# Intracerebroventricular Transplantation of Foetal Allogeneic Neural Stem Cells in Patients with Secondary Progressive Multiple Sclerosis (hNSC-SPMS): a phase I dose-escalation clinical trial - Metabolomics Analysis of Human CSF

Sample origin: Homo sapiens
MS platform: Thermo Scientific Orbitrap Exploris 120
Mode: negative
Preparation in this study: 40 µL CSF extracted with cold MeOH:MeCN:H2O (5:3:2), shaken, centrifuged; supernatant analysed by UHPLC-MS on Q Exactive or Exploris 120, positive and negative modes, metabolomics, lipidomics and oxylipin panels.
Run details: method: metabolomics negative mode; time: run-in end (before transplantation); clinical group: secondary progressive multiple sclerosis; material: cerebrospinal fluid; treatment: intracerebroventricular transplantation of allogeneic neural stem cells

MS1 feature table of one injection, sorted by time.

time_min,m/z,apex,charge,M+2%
2.19,495.0489,5.6e5,-,-
2.19,403.2886,4.5e5,1,-
2.19,409.1360,4.3e5,-,-
2.19,255.1966,4.2e5,-,-
2.19,496.0479,3.2e5,-,-
2.19,256.2363,2.8e5,-,-
2.19,209.1547,1.9e5,-,-
2.19,253.1444,1.8e5,-,-
2.19,149.0608,1.6e5,-,-
2.19,594.1233,1.2e5,-,-
2.19,385.2597,9.2e4,-,-
2.19,217.1234,8.0e4,-,-
2.20,431.3378,1.1e6,1,-
2.20,147.9588,1.4e5,-,-
2.20,161.0458,8.1e5,-,-
2.20,334.1370,3.4e5,-,-
2.20,315.0215,3.0e5,-,-
2.20,367.2225,2.9e5,-,-
2.20,361.2780,1.3e5,-,-
2.20,222.1248,8.5e4,-,-
2.21,376.0778,4.1e5,-,-
2.21,377.0755,3.9e5,-,-
2.21,451.2913,2.7e5,-,-
2.21,253.1809,2.5e5,-,-
2.21,227.1653,2.3e5,-,-
2.21,413.1664,1.6e5,-,-
2.21,251.0961,1.5e5,-,-
2.21,134.0472,1.4e5,-,-
2.21,369.3010,1.1e5,-,-
2.21,115.0765,9.9e4,-,-
2.21,763.5879,8.9e4,-,-
2.21,443.0690,8.6e4,-,-
2.21,201.9575,8.5e4,-,-
2.21,367.2153,7.6e5,1,-
2.21,313.2385,6.1e5,1,-
2.21,427.1820,1.4e5,-,-
2.21,418.3256,1.1e5,-,-
2.21,372.2940,9.6e4,-,-
2.22,313.0965,1.2e6,-,-
2.22,327.2178,8.1e5,1,-
